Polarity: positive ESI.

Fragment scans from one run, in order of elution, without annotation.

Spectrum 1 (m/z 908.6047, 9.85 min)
908.6052   100
905.6020   23
906.1044   19
906.5990   17
522.0859   12
309.2795   11
283.2613   9
904.6315   9
904.5743   7
871.5844   6

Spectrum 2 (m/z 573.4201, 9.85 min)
573.4148   100
571.3107   26
571.4251   9
241.1339   8
227.0579   7
231.2525   7
237.1106   7
233.9136   7
132.9858   7
139.0703   7

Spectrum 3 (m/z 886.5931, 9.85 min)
886.5876   100
884.6124   36
883.5864   34
885.0819   30
884.0905   26
309.2787   21
283.2698   15
883.8491   15
884.0554   14
800.5419   13

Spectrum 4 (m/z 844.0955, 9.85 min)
844.0912   100
840.5705   25
841.0833   20
842.5598   17
842.5236   11
840.2050   10
842.0825   9
325.2775   9
514.0191   9
247.0579   9

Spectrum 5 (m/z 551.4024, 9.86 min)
551.4028   100
277.8849   3
324.3685   3
506.1463   3
155.1023   3
186.0043   3
361.1776   3
549.4105   3
123.1201   3
329.2639   3

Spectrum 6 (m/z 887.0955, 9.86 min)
887.0913   100
883.5900   82
884.6204   50
884.0871   43
885.1185   43
283.2680   30
883.8746   26
805.5449   20
885.5621   19
309.2705   17

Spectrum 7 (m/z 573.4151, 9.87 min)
573.4158   100
137.0558   12
137.0233   11
515.7812   11
181.0765   10
81.0305   10
109.1042   10
536.6667   9
277.9611   9
571.4492   9

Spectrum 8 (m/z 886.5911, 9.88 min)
886.5920   100
884.0860   55
884.5972   42
883.5856   42
805.0377   10
884.5292   9
836.6224   6
309.2709   6
774.0032   5
804.5403   5

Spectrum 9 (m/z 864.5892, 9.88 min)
864.5792   100
862.0694   48
861.5807   27
862.5681   25
863.0591   19
283.2651   13
311.3008   10
781.0184   8
784.0339   7
860.5610   7

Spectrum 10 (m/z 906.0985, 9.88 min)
906.1028   100
903.5834   52
827.0548   40
826.5676   39
904.5773   38
902.0851   31
902.5825   27
903.6371   26
903.1017   25
177.1205   25

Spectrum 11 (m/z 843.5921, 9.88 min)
843.5939   100
840.5865   50
840.0550   27
839.5621   23
841.6028   11
841.5593   10
840.3249   10
310.2931   10
309.2782   9
840.4117   9

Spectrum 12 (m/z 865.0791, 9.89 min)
865.0806   100
861.5757   50
862.0739   39
862.5805   34
863.5775   17
863.0992   10
860.5444   7
734.4674   6
481.2498   6
780.5202   5

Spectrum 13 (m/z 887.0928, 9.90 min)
883.5909   100
887.0903   99
884.0839   73
884.6172   31
885.1146   23
283.2652   18
804.5272   15
805.0368   12
377.2041   12
807.5618   10

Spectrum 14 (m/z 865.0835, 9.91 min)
865.0817   100
861.5721   74
862.0819   57
862.5675   54
863.0888   14
863.4571   6
862.7900   6
744.3852   5
783.5328   5
803.0308   5

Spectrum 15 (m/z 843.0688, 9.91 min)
843.0681   100
839.5623   94
840.0572   63
840.5703   49
841.0718   30
283.2631   24
840.8492   16
839.4987   14
817.5483   12
776.4849   12

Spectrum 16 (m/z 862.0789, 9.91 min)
862.0757   100
860.5630   32
283.2649   32
309.2819   26
782.5222   25
859.0772   13
777.1647   12
859.5833   12
177.1293   9
858.5076   9

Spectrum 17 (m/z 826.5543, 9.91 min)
826.5535   100
823.0624   26
822.5620   22
822.9016   20
824.5581   18
309.2807   15
823.5303   13
825.0484   12
824.0671   12
747.5073   11

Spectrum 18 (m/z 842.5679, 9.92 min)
840.0656   100
839.5602   81
842.5665   79
840.5676   51
283.2629   16
839.0468   12
840.9094   7
309.2769   7
285.2701   5
838.5734   5

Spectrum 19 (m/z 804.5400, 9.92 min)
804.5441   100
802.0609   17
309.2759   13
802.5864   12
525.3781   10
283.2705   10
801.0279   9
803.0247   9
802.5216   9
632.9380   8

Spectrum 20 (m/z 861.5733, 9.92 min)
861.5705   100
858.5588   20
309.2771   20
780.5273   14
774.5306   9
310.2841   8
815.5530   8
857.5805   8
859.6349   8
809.0673   7

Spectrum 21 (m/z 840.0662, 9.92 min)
840.0657   100
838.5582   21
283.2612   20
837.2353   17
837.5560   15
760.5164   13
117.9573   11
254.1781   11
309.2788   10
836.5433   10

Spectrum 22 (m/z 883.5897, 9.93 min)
883.5827   100
309.2736   36
882.0604   16
881.6206   14
805.0426   12
800.5157   12
804.5427   11
853.7782   10
881.1190   10
788.5204   10

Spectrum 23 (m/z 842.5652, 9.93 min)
840.0613   100
842.5618   90
839.5628   75
840.5646   55
283.2676   11
839.0698   8
761.0100   6
838.5601   6
309.2809   6
758.4874   5

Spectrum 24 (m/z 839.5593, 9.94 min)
839.5616   100
837.6016   12
309.2838   11
836.5918   8
782.5260   7
249.9286   7
837.0646   7
835.5684   6
804.5367   6
680.4215   6

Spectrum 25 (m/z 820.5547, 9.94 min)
817.5480   100
820.5574   91
818.0541   67
818.5615   47
819.0505   18
783.0378   11
817.9150   10
783.5310   9
337.1802   8
309.2594   8

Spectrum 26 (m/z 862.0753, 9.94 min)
862.0769   100
783.0211   18
782.5281   13
309.2782   13
860.0703   11
774.0251   10
860.5391   10
859.0436   9
284.7051   7
859.5657   7

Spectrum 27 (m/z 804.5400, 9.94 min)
804.5406   100
801.0511   16
802.5171   11
802.5612   11
283.2672   11
800.7758   8
802.0535   8
801.5677   7
800.5463   7
801.5120   6

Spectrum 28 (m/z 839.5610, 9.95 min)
839.5618   100
837.5821   13
837.0592   11
309.2780   7
836.5380   6
758.9905   5
409.2699   4
761.5082   4
760.5032   4
810.0542   4

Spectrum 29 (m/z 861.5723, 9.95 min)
861.5786   100
859.5739   20
783.0188   19
858.5897   14
309.2777   13
857.5847   12
782.5269   12
860.0627   11
777.5388   9
310.2892   8

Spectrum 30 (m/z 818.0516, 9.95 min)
818.0472   100
283.2598   20
815.5564   20
309.2799   15
782.5262   12
815.0630   12
244.1612   10
816.5491   10
284.2738   9
814.5607   8

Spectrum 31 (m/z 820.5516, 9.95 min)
818.0486   100
817.5469   93
820.5513   83
818.5489   39
819.0480   13
816.5790   7
801.0627   7
795.5491   5
817.0486   5
309.2860   5

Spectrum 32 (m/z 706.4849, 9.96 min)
706.4849   100
704.4898   26
703.4979   21
703.9921   14
409.2719   10
305.8871   7
117.0874   7
267.1560   7
97.0624   7
248.1589   7

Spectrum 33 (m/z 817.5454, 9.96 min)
817.5474   100
309.2788   9
814.5404   6
815.5822   5
815.0503   5
813.5464   5
283.2583   4
467.3074   4
323.1935   3
783.5303   3

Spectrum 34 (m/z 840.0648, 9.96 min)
840.0662   100
760.5104   15
283.2707   13
838.0823   13
804.5377   10
837.0698   8
838.2585   8
309.2781   8
836.0790   8
837.5698   8

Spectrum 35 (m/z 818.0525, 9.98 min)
818.0499   100
815.5693   11
816.0289   9
816.5471   9
816.0771   8
814.5742   7
309.2735   6
738.5026   5
815.0844   5
782.5408   4

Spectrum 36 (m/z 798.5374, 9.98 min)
795.5334   100
796.0374   58
798.5399   49
796.5373   45
797.0367   15
796.8070   4
309.2775   4
796.3166   4
233.1119   4
795.0311   3

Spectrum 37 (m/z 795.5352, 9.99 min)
795.5349   100
793.0562   14
793.5654   7
792.0427   6
310.2825   6
760.5123   6
309.2763   5
762.0126   3
792.2178   3
177.1147   3

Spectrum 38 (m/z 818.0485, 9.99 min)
818.0500   100
309.2787   15
816.0760   8
814.5455   7
815.5330   6
815.0654   5
816.5480   5
524.3076   4
738.9967   4
731.4832   4

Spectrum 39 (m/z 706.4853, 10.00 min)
706.4830   100
703.4806   34
703.9852   19
704.4896   13
703.5305   7
704.8437   6
117.0876   5
416.4696   5
139.1154   5
244.1582   5

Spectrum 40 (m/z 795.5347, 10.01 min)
795.5314   100
793.5667   10
792.4971   5
309.2845   5
760.5052   5
793.0543   5
791.9986   4
283.2626   4
792.5836   4
791.5353   3

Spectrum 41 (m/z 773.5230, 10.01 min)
773.5213   100
771.5488   7
309.2786   6
333.1898   6
770.4937   5
772.0206   5
769.5220   5
738.9995   4
771.4887   4
283.2574   4

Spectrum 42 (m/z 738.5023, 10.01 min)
738.5036   100
309.2782   11
735.4956   10
736.4987   10
447.3189   4
448.3228   4
233.0995   4
735.3030   4
217.0424   4
489.2132   3

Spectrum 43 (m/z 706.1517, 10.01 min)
706.1530   100
703.9858   32
703.4849   21
702.4786   11
704.4896   8
703.5427   7
101.0944   7
661.4537   7
619.3990   6
529.8071   5

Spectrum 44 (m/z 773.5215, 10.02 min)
773.5209   100
309.2855   12
771.0436   7
738.5041   6
283.2620   5
770.0123   5
328.8833   3
770.5163   3
195.8098   3
770.1711   3

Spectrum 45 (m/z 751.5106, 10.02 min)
751.5048   100
749.0264   15
749.5138   13
747.9948   12
748.5089   10
309.2845   9
749.8304   8
283.2626   7
310.2816   6
641.9507   5

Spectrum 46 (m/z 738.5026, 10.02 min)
738.4980   100
735.9926   6
736.9666   5
149.1441   5
736.8062   4
735.0107   4
305.2005   4
215.1520   4
283.2657   4
736.4306   4

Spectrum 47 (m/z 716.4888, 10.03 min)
716.4850   100
283.2699   14
714.0096   12
309.2813   10
696.7943   10
714.4768   9
677.1408   8
714.8019   8
620.7354   7
357.9030   6

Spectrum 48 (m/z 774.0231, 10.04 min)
774.0257   100
771.0252   8
738.4999   7
770.5554   7
283.2694   6
309.2856   5
668.3580   4
772.0639   4
361.1670   3
694.4658   3

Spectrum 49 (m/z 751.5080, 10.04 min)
751.5070   100
749.8358   13
716.4896   9
749.5307   8
748.0163   7
749.4798   6
747.8300   6
255.0643   5
532.3500   5
668.8964   5

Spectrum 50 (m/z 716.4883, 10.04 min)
716.4831   100
713.4683   11
714.4952   9
322.2091   8
714.8022   8
551.3270   7
283.2666   7
247.8282   7
712.8102   7
330.7188   7

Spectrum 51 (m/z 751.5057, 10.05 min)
751.5081   100
749.8383   10
749.5069   10
685.4375   9
747.9971   8
309.2701   7
283.2596   7
748.8250   5
750.0022   4
322.7155   4

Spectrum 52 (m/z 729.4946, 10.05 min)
685.4347   100
686.4402   64
687.4450   19
729.4935   18
726.4630   3
726.4926   3
725.8261   3
688.4417   2

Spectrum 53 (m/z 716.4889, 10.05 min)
716.4843   100
714.9731   9
495.2665   8
380.2566   8
714.5129   8
310.2782   7
436.1791   6
455.3001   6
713.5936   5
714.0485   5

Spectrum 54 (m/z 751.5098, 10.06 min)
751.5087   100
87.0532   14
749.5035   11
686.4425   11
749.8505   9
716.4966   9
685.4485   8
309.2817   6
310.2758   6
749.0275   5

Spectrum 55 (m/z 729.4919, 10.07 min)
685.4355   100
686.4401   57
729.4910   24
687.4432   14
725.8257   3
727.5172   3
727.0134   3

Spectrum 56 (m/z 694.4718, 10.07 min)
694.4720   100
309.2784   10
692.9644   7
691.4542   7
117.0879   7
525.3643   7
310.2831   6
137.1073   6
166.1292   5
578.4484   5

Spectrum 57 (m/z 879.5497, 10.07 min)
217.1047   100
218.1065   14
795.5386   13
796.0422   8
796.5375   8
309.2794   7
877.5992   4
869.8801   3
857.0460   3
217.0416   3

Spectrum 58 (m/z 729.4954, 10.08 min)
685.4366   100
686.4394   61
729.4953   40
687.4479   13
727.0100   4
309.2739   4
725.8304   4
727.5192   3
688.4344   3
727.4624   2

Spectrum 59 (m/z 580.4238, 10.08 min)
580.4224   100
578.6555   6
282.2798   6
325.3268   4
380.1702   4
578.3811   3
572.9780   3
235.1342   3
563.4151   3
333.2044   3

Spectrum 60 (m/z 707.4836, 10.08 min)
707.4807   100
283.2647   11
704.4942   10
309.2739   9
705.5278   9
705.8319   8
704.8362   6
633.1613   6
302.2093   6
525.8544   6

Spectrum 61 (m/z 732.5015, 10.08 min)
729.9954   100
729.4931   88
732.5011   33
730.4998   31
730.9993   19
309.2780   6
283.2619   6
377.2161   3
728.9221   3
687.4127   3

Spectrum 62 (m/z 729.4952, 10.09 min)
729.4922   100
685.4355   80
686.4408   44
687.4385   7
727.5152   6
725.8289   5
726.1565   5
727.0107   5
725.4925   4
309.2726   3

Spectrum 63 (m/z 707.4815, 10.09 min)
707.4839   100
705.5045   9
705.0068   7
309.2780   5
87.0463   4
215.1468   4
267.1701   4
704.4351   4
517.3168   4
580.3959   3

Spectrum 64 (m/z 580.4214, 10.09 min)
580.4238   100
578.6721   9
282.2787   4
572.4431   3
325.3163   3
357.2831   3
521.0161   3
514.8749   2
174.0828   2
227.2352   2

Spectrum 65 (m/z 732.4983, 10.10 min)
729.4928   100
729.9967   95
730.4989   42
732.4982   34
283.2647   6
309.2831   5
706.8181   3
707.4790   3
728.9263   3
706.1402   2

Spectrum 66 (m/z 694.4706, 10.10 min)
694.4702   100
309.2791   21
244.1664   13
186.1264   13
371.2546   11
692.5095   10
157.1221   8
311.3056   8
253.1963   6
403.2362   6

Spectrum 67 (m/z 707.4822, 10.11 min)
707.4819   100
309.2781   7
704.0000   6
704.9826   5
283.2644   5
705.5187   5
704.4987   4
705.4724   3
310.2820   3
703.4634   3

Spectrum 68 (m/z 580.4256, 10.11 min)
580.4221   100
282.2810   4
578.6634   3
319.1813   3
285.2786   2
577.6449   2
217.1101   2
423.2082   2
578.4521   2
235.0127   2

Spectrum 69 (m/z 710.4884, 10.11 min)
707.4824   100
707.9824   81
710.4861   47
708.4827   38
706.8147   23
707.1521   18
706.4944   5
309.2837   3
81.0336   3
708.8126   3

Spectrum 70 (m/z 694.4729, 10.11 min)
694.4727   100
309.2823   21
177.0976   8
484.0408   7
691.5042   7
404.9869   6
208.8920   6
295.0866   5
429.2846   5
689.9741   5

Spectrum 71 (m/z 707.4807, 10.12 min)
707.4833   100
705.4976   6
309.2773   5
703.9960   3
283.2624   3
705.0025   3
704.5042   3
705.5400   3
705.8165   2
705.1747   2

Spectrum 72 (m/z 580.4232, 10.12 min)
580.4232   100
578.6620   4
373.2595   2
285.2408   2
325.3661   2
457.1582   2
175.1358   1
452.9536   1
366.8957   1
572.8996   1

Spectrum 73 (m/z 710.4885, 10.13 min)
707.4833   100
707.9827   82
710.4872   39
708.4830   30
707.1512   16
706.8245   11
706.4909   6
706.9741   3
707.8235   3
706.9095   2

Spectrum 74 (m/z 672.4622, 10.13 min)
672.4612   100
669.4644   12
670.1967   11
670.4771   10
648.9436   8
668.9697   6
670.3663   6
334.0977   5
435.3439   5
670.1009   5

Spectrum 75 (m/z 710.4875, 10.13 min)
707.4822   100
707.9839   92
710.4866   59
708.4854   55
708.9845   21
706.8209   21
707.1476   18
706.4884   8
708.1350   3
707.8206   3

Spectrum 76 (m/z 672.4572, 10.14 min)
672.4653   100
283.2635   18
309.2823   15
652.7700   14
668.9974   14
669.5634   14
369.1941   13
669.2703   12
670.5608   12
282.2773   11

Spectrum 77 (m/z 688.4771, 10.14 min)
685.4576   100
685.9732   92
686.4507   53
688.4723   26
686.9689   25
685.5392   5
676.8781   4
685.6327   4
165.1289   3
686.1657   3

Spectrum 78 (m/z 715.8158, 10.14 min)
715.8164   100
309.2775   33
685.4410   30
699.4661   24
685.9720   23
711.9905   22
671.0145   19
688.9850   17
712.4823   16
688.4432   16

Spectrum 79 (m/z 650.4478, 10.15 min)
650.4490   100
647.4663   12
648.8204   11
648.4667   10
647.3939   10
648.1954   10
253.1338   9
315.2069   8
628.7597   8
585.2851   8

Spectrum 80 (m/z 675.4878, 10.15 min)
672.9616   100
672.4602   94
675.4782   56
673.4663   39
673.9648   24
667.5746   10
279.0454   7
247.0491   7
477.2774   7
505.0076   7

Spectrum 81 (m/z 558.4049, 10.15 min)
558.4100   100
555.2952   12
185.1505   9
281.2987   9
519.0549   8
279.0918   8
256.0342   8
333.1313   8
299.2881   7
117.0941   7

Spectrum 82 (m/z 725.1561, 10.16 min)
685.4351   100
725.1541   52
686.4390   46
723.5051   20
551.3330   13
664.4506   13
123.0452   11
495.2660   10
309.2755   9
583.8819   8

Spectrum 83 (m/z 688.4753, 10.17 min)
685.4675   100
685.9706   78
688.4742   46
686.4646   46
686.9717   21
685.2012   4
685.1628   3
686.3542   3
685.6808   3
684.7394   3

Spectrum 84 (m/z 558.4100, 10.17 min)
558.4131   100
388.9934   7
181.0597   6
203.0311   6
500.2484   6
282.2560   6
307.1524   6
211.0959   5
298.1675   5
117.0893   5

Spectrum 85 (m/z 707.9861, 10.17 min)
707.9841   100
706.4820   34
706.1472   28
704.4963   8
175.1313   5
311.0850   5
706.0049   5
704.9954   5
233.1773   5
705.5089   4

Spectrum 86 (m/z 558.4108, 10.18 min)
558.4119   100
173.0761   4
221.0975   4
471.3360   4
335.1158   3
158.9595   3
362.0254   3
506.7406   3
357.3454   3
162.9884   3

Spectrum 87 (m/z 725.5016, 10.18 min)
725.4954   100
686.4400   78
685.4368   66
724.0007   33
723.3010   31
722.4980   28
723.0150   26
685.3759   22
662.0949   18
723.4630   18

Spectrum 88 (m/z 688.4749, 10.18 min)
685.4640   100
685.9682   92
686.4660   51
688.4650   16
283.2648   6
684.9742   5
685.3205   4
646.9867   4
99.0409   3
132.9878   3

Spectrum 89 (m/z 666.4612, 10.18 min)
663.9542   100
663.4529   93
664.4534   29
666.4633   27
664.9538   17
383.1436   10
663.7780   8
663.5196   7
85.1041   6
495.2633   6

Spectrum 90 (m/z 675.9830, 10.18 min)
675.9809   100
672.4596   89
672.9683   67
673.4664   60
674.4675   15
673.9757   12
85.0981   9
309.2745   9
474.3129   9
552.3391   9

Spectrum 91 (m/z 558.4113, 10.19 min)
558.4110   100
555.3628   7
151.0236   6
237.1261   5
556.2744   5
556.3593   5
217.1105   4
407.2270   4
419.2598   4
138.9088   4

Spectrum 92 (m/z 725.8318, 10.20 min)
725.8306   100
685.4349   88
309.2740   21
723.2976   16
686.4698   14
723.4963   14
723.9969   14
687.4358   13
724.2475   11
563.3700   11

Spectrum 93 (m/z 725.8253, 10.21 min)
725.8320   100
685.4377   23
723.9929   13
724.2418   10
686.4222   7
663.9313   6
724.1405   6
723.2005   5
723.5067   5
723.8285   5

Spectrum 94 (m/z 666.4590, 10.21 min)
663.4540   100
663.9569   71
666.4626   56
664.4596   25
81.0925   6
495.2620   6
293.1908   5
395.2420   5
641.4091   5
469.2079   4

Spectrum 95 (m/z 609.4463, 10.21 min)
609.4388   100
606.4178   24
606.9227   16
607.9362   10
333.2071   8
607.4100   8
571.9464   8
530.0240   7
411.0918   7
561.3772   7

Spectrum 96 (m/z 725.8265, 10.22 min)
725.8281   100
685.4388   17
723.9991   11
722.9980   10
723.8265   10
686.4440   6
723.4841   6
325.8784   5
215.1528   5
261.1374   5

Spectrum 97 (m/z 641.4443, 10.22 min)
641.4427   100
639.3471   12
217.1104   12
639.4089   11
639.1007   11
171.9582   10
269.1349   9
304.9915   9
291.1538   9
429.3085   9

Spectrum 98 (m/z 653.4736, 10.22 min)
653.4659   100
650.4412   65
650.9485   39
651.4443   13
612.9211   9
244.1657   9
651.3205   8
310.1426   8
586.0152   8
81.0344   7

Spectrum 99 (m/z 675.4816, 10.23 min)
675.4827   100
673.4677   94
672.4635   64
672.9575   41
672.7776   19
673.9680   17
335.1499   12
357.1186   11
505.2348   11
672.2355   11

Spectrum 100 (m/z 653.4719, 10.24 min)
653.4685   100
650.4435   23
650.9460   16
651.4473   16
583.2976   6
270.2285   6
607.4166   6
473.2716   5
651.9673   5
579.3358   4

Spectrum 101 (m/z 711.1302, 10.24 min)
707.9767   100
707.4806   83
708.4930   53
711.1318   44
709.4854   22
707.4076   18
708.9908   18
237.1109   11
685.9683   10
382.2666   9

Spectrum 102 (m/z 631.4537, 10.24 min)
631.4474   100
628.9305   56
628.4428   42
629.4449   29
629.3556   26
173.0712   23
206.1452   23
627.8500   20
576.4072   18
609.1033   18

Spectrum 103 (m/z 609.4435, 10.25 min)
609.4483   100
607.3726   14
607.4921   11
607.4211   9
538.9798   8
580.6557   8
607.8659   7
214.9837   7
270.7155   6
292.9165   6

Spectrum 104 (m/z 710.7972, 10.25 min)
707.4860   100
707.9854   48
708.4837   42
710.7986   42
708.9791   29
200.1251   11
709.1523   10
642.4805   8
200.9688   7
409.2737   7

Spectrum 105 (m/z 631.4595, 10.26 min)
631.4543   100
628.9303   26
629.4418   22
628.4219   17
190.0940   10
467.7813   8
323.1466   7
607.4105   7
169.0848   6
311.1824   6

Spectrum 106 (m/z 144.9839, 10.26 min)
121.9657   100
144.9813   43
131.9610   38
123.9642   7
133.9578   2
114.9504   2

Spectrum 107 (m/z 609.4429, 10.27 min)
609.4445   100
606.4274   6
607.3840   5
86.0980   4
148.1340   4
605.9766   4
178.0633   4
201.1298   4
541.0692   3
607.8320   3

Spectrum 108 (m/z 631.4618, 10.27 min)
631.4615   100
628.4262   30
629.4418   15
241.0040   14
626.5773   11
628.9288   10
467.2604   10
506.6935   9
303.0273   8
365.1096   8

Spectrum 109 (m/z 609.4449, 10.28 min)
609.4434   100
606.4047   9
607.3370   7
606.9072   6
299.2337   5
223.1008   5
220.0662   4
357.2846   4
117.0873   4
607.7392   4

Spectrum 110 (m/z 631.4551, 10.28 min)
631.4552   100
628.9349   20
629.5556   8
205.0848   7
225.0519   6
355.0886   6
427.0214   6
629.4250   6
191.0480   6
193.0841   6

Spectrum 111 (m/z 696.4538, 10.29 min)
696.4570   100
692.9774   26
694.4969   21
693.4799   20
692.4867   18
311.3022   16
181.0846   11
366.2138   11
217.0768   11
633.1408   10

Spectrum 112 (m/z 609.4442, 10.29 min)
609.4427   100
607.4047   5
607.4606   4
562.0696   3
606.9173   2
606.9669   2
235.0877   2
606.4154   2
606.8747   2
118.0938   2

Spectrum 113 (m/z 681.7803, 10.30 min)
681.7841   100
678.4707   25
680.1145   20
283.2622   16
679.4724   15
229.1557   12
203.0676   10
547.2318   10
207.1095   10
309.1599   9

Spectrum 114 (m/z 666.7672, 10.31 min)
663.4512   100
663.9532   94
664.4614   83
666.7750   62
664.9874   49
182.0858   24
277.7212   24
663.8483   24
316.2084   23
658.1033   23

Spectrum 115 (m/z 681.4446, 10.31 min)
681.4438   100
291.3081   24
679.4548   22
679.7767   22
311.2980   21
387.1393   18
544.3955   17
679.5270   17
554.8500   16
637.9526   15

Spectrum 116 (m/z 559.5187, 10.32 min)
559.5190   100
557.3606   5
557.2498   4
395.0759   4
557.3974   3
268.9865   3
173.0880   3
281.3005   3
282.2826   3
557.2969   3

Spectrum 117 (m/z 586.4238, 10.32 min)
586.4237   100
279.1213   17
543.0028   10
584.3851   10
181.0512   10
583.3995   10
129.0477   9
311.8537   9
441.1508   8
583.5249   8

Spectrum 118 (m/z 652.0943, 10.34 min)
648.4456   100
652.0971   98
649.4446   91
650.4529   84
648.9486   68
619.6982   51
503.4481   40
586.9322   38
309.1683   37
485.2244   35
